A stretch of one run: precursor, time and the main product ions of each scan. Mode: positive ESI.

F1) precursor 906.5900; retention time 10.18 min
461.232 368
473.234 292
533.255 820
534.259 490
575.266 304
593.276 895
594.280 542
827.547 775
828.550 830
845.535 761
846.537 999
847.541 265
887.569 359
888.571 456

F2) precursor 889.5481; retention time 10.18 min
69.070 21
477.190 97
478.196 52
479.205 29
510.224 24
537.212 43
550.229 29
551.228 999
552.232 238
567.262 20
610.241 181
611.249 668
612.253 154

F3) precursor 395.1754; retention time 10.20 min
57.070 33
64.062 91
64.066 23
81.070 35
98.097 999
99.100 50
182.154 166
311.117 498
312.119 51

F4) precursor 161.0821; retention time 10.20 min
68.050 140
79.030 207
80.037 176
93.045 260
95.061 61
96.045 57
105.070 68
119.060 63
120.056 646
121.064 629
133.064 55
134.071 180
138.066 80
161.082 999

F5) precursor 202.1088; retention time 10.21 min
64.030 40
64.033 33
79.030 43
93.045 39
95.061 27
119.061 36
120.056 146
121.064 26
134.071 35
161.082 999
162.087 52
175.098 27
179.092 58
202.109 119

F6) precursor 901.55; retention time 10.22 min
69.070 39
489.190 51
490.198 34
491.206 53
519.240 33
535.236 68
545.217 40
563.228 999
564.231 261
595.255 44
605.241 54
622.240 75
623.248 245
624.251 65

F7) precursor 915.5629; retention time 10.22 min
69.070 89
500.220 102
530.231 87
531.239 158
547.234 368
549.252 115
559.236 93
574.221 205
575.229 999
576.233 266
577.245 398
587.229 388
588.233 115
591.260 123

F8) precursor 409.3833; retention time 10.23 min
69.071 206
81.070 437
95.086 999
107.086 227
109.101 823
111.117 148
121.101 302
123.117 428
135.117 251
137.133 418
147.117 172
149.132 255
163.148 253
217.195 145

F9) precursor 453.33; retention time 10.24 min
187.036 999
188.043 154
204.112 95
208.883 140
226.893 204
285.815 141
291.805 140
308.807 581
309.814 123
318.792 703
325.810 213
326.816 166
336.803 637
453.335 310

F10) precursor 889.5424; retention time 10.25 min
69.070 42
81.070 55
477.184 97
478.196 53
510.225 39
537.239 44
550.245 48
551.225 999
552.228 245
567.256 39
609.263 38
610.252 244
611.252 747
612.252 162

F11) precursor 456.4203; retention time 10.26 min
57.071 32
60.045 129
70.066 34
71.086 31
81.070 213
85.102 29
93.070 51
95.086 56
105.070 30
107.086 34
109.101 39
147.117 31
161.133 29
456.420 999

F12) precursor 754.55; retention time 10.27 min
67.055 7
69.070 8
81.070 16
93.070 7
95.085 15
107.086 7
109.102 6
165.092 6
262.253 6
353.264 11
423.272 20
497.310 23
498.314 9
754.551 999

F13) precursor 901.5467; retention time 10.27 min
69.071 27
489.191 52
490.198 36
491.207 41
519.241 34
549.211 27
563.229 999
564.232 255
579.262 30
595.256 24
605.240 32
622.243 91
623.250 237
624.253 61

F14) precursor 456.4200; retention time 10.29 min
57.071 48
60.045 190
69.070 45
70.066 75
71.086 50
81.070 290
93.070 67
95.086 71
107.086 52
109.101 41
111.117 42
147.116 44
161.133 42
456.420 999

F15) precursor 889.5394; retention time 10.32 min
477.189 243
478.193 142
479.206 82
537.208 125
549.213 210
550.216 145
551.225 999
552.229 228
581.201 383
582.202 190
609.233 83
610.240 325
611.250 468
612.259 135

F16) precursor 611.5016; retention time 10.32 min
81.070 46
107.011 40
109.101 78
190.097 150
204.112 45
205.120 229
207.099 530
247.130 120
287.161 363
311.293 82
312.297 46
333.203 999
334.207 128
551.232 147

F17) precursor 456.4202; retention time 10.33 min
57.071 31
60.045 157
70.066 72
71.086 41
81.070 212
85.101 32
93.070 50
95.086 57
107.086 33
109.101 32
147.116 34
161.132 34
438.408 39
456.420 999

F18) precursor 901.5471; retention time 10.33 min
69.070 87
517.225 64
529.223 73
535.238 58
563.229 999
564.232 251
577.245 68
593.237 81
595.255 99
605.239 595
606.243 181
622.242 122
623.250 457
624.252 111

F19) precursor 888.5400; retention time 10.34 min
477.190 383
478.194 95
533.260 79
537.212 175
549.211 345
550.214 141
551.228 999
580.195 71
581.201 557
582.210 123
593.276 68
609.233 166
610.241 410
611.248 456

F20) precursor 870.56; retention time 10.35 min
459.217 144
460.224 58
461.233 28
492.252 31
519.238 70
520.244 23
531.239 38
532.245 42
533.254 999
534.257 26
565.283 22
577.244 26
592.267 346
593.275 610

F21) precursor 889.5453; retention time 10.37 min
69.071 41
477.191 125
478.195 71
479.205 52
537.211 48
549.210 65
550.218 59
551.228 999
552.231 246
581.201 114
582.204 56
610.241 206
611.249 598
612.253 139

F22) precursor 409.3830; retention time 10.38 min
81.070 342
95.086 999
107.086 208
109.101 911
121.101 347
123.117 375
135.117 312
137.132 304
147.116 198
149.133 368
161.132 185
163.148 193
203.180 300
205.195 204

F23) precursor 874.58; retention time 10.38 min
459.220 61
460.222 187
461.227 160
462.233 108
521.248 61
533.255 364
534.258 999
535.261 916
536.265 230
592.267 61
593.273 369
594.278 791
595.282 658
596.285 162

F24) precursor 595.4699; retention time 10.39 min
123.117 27
204.113 32
317.172 999
318.176 126
535.261 103
578.467 28

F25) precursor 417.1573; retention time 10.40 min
98.097 199
150.068 21
151.075 161
152.080 19
182.155 98
260.976 16
295.286 18
317.807 16
387.157 18
389.176 21
401.176 39
402.185 31
403.191 37
417.161 999

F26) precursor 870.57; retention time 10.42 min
459.217 152
460.224 64
461.232 30
492.251 37
519.238 79
520.244 24
531.239 39
532.245 43
533.254 999
560.241 25
565.281 24
577.244 30
592.267 344
593.275 611

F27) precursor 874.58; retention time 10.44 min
459.217 64
460.221 156
461.226 169
462.232 91
521.245 59
533.254 337
534.257 999
535.260 958
536.263 209
592.266 64
593.272 365
594.277 752
595.281 662
596.283 166

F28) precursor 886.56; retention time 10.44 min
69.070 95
475.209 230
476.215 127
531.240 109
533.249 104
535.233 190
547.233 560
548.237 454
549.248 999
550.251 133
565.244 92
607.251 239
608.261 572
609.268 483

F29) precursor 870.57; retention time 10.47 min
459.217 160
460.224 64
461.232 29
492.252 36
519.238 79
531.239 46
532.245 45
533.254 999
560.241 26
565.280 25
577.244 31
591.259 26
592.267 344
593.275 601

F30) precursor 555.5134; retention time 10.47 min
57.071 927
67.055 411
69.070 607
71.086 654
81.070 834
83.086 555
93.070 418
95.086 999
105.070 594
109.101 541
119.086 667
133.101 625
147.117 639
161.132 439

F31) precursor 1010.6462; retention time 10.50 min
476.257 114
477.264 327
478.268 59
503.243 190
504.247 44
520.247 141
521.254 999
522.258 219
547.234 103
579.260 31
606.246 58
607.253 68
799.551 95
800.554 37

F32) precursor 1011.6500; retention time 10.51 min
476.258 123
477.265 366
478.269 144
503.245 204
504.248 90
520.248 134
521.255 999
522.259 512
547.235 105
548.239 59
606.250 58
607.255 83
799.554 64
800.557 66

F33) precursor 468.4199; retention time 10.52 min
63.977 235
67.055 177
69.071 623
81.070 999
84.081 646
93.070 206
95.086 500
107.086 263
109.101 296
121.101 184
123.117 149
135.117 201
204.113 269
468.422 404

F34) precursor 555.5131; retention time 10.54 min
57.071 799
69.070 571
71.086 611
81.070 856
83.086 443
93.070 449
95.086 999
105.070 550
107.086 442
109.101 503
119.086 786
121.101 416
133.101 588
147.117 629

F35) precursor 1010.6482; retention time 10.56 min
476.258 121
477.266 343
478.269 63
503.245 207
504.250 44
520.248 135
521.256 999
522.259 227
547.235 94
548.238 32
606.249 53
607.255 61
799.554 90
800.556 38

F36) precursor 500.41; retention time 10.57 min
69.071 378
81.071 445
93.070 197
95.086 305
107.086 212
108.081 392
109.102 214
121.101 203
133.101 306
150.128 999
204.175 666
205.179 253
482.399 235
500.413 300

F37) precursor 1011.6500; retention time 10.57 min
476.257 126
477.264 383
478.268 141
503.244 197
504.247 108
520.246 131
521.255 999
522.258 484
523.262 59
547.234 96
548.238 58
607.254 82
799.552 68
800.554 73

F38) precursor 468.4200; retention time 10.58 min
63.978 264
67.055 190
69.071 627
81.070 999
84.081 796
93.070 202
95.086 563
107.086 258
109.102 367
121.101 187
135.117 173
152.143 152
204.113 177
468.423 358

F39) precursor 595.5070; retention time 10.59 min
69.070 110
71.086 24
81.070 31
83.086 21
119.086 26
157.103 20
299.198 360
300.200 32
317.208 999
318.211 95
438.505 22
507.176 23

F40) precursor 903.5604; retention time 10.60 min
63.892 178
460.225 492
461.230 175
492.255 335
501.227 243
519.239 541
520.245 209
531.239 395
547.231 999
548.234 236
565.240 232
575.227 425
607.254 347
825.530 226

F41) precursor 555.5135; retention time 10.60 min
57.071 931
69.070 657
71.086 663
81.070 817
83.086 481
93.070 406
95.086 999
105.070 560
107.086 419
109.101 585
119.086 819
121.101 433
133.101 651
147.117 680

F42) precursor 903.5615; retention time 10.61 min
460.224 692
461.229 420
492.257 391
493.260 253
519.239 692
520.243 439
531.239 394
532.243 236
547.231 999
548.233 560
565.242 249
575.225 449
576.230 289
607.253 351

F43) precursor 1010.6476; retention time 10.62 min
476.257 113
477.264 338
478.267 61
503.244 190
504.246 38
520.246 122
521.254 999
522.258 192
547.233 103
579.263 31
606.247 50
607.255 64
799.553 89
800.557 31

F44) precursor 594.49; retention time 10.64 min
69.070 48
71.086 21
81.071 48
83.086 24
95.086 24
119.086 22
121.102 28
123.117 52
205.160 24
299.198 117
315.193 999
316.196 341
317.208 355
534.257 22

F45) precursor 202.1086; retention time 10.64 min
79.029 65
93.045 43
120.056 148
121.063 38
134.071 41
161.082 999
162.087 53
179.093 59
202.109 157

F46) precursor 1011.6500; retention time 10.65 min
476.257 130
477.264 389
478.268 146
503.244 205
504.247 100
520.247 147
521.254 999
522.258 477
523.260 61
547.235 97
606.249 57
607.251 72
799.551 59
800.554 63

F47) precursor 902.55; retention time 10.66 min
459.217 282
460.225 999
473.234 188
492.253 725
505.221 342
519.239 805
520.247 222
531.239 205
533.256 202
547.229 534
575.225 262
607.254 197
635.286 229
825.531 207

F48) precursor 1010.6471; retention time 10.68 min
476.257 125
477.264 322
478.268 66
503.244 202
504.246 33
520.246 145
521.254 999
522.258 201
547.234 90
548.238 27
606.245 55
607.253 51
799.550 94
800.550 36

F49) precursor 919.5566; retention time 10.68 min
64.065 107
476.262 187
485.234 218
503.244 316
504.250 199
513.230 156
515.245 236
516.250 96
531.239 999
532.243 240
559.233 506
560.241 117
591.259 437
592.262 123

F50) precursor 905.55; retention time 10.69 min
460.224 405
461.228 499
462.234 186
493.256 271
505.222 719
506.227 335
519.239 232
520.241 338
523.234 305
539.228 435
540.236 999
541.238 201
549.210 226
567.223 376

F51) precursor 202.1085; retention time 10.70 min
68.050 24
79.029 37
93.045 47
95.061 25
114.956 25
119.060 28
120.056 169
121.063 39
134.071 54
161.082 999
162.086 60
179.093 61
202.109 113

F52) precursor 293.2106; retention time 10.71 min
57.034 187
67.055 66
69.070 54
81.070 147
93.070 125
95.086 160
105.070 126
107.086 118
109.101 54
119.086 144
121.101 54
133.101 115
219.174 999
220.178 70

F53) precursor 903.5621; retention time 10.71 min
459.218 220
460.225 999
461.230 349
492.253 626
505.221 440
519.239 664
520.244 350
531.240 292
533.254 205
547.238 334
593.275 181
606.284 176
625.303 194
635.286 188

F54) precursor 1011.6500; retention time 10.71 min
476.257 118
477.264 382
478.269 142
503.243 198
504.246 95
520.247 125
521.254 999
522.258 484
523.261 53
547.234 97
606.247 61
607.253 74
799.553 69
800.555 71

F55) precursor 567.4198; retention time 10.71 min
69.070 416
81.070 404
95.086 545
107.086 550
109.101 442
119.086 473
121.101 594
123.117 390
133.101 374
145.101 408
147.117 377
159.117 391
191.143 484
205.159 999

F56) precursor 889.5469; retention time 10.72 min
477.183 56
487.212 136
505.222 171
506.228 52
517.223 136
533.218 999
534.218 194
551.228 263
552.231 77
561.214 217
562.215 50
593.238 171
611.250 151
612.251 49

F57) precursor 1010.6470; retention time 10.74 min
476.257 118
477.264 314
478.269 61
503.244 168
504.247 37
520.247 137
521.254 999
522.258 234
547.233 112
579.262 30
606.248 59
607.254 64
799.550 99
800.557 36

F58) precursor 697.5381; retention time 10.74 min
60.045 34
203.104 38
239.125 292
262.253 46
311.294 77
317.172 999
318.175 110
335.182 21

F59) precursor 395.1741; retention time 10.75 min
57.070 36
98.097 999
99.100 37
182.154 163
311.116 522
312.119 73
395.174 22

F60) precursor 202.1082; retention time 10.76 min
68.050 28
79.029 40
93.045 53
95.061 31
114.956 40
119.061 39
120.055 148
121.063 34
134.071 46
161.082 999
162.087 56
175.097 24
179.092 52
202.109 123

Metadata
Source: Euphorbiaceae
Mass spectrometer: Q-Exactive Plus
Preparation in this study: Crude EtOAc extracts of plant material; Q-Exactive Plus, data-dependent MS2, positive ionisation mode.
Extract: ethyl acetate
Material: plant crude extract
Method: Q-Exactive Plus, ddMS2, positive mode
Setting: New Caledonia
Data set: New Caledonian Euphorbiaceae part1
Keywords: euphorbiaceae, new-caledonia
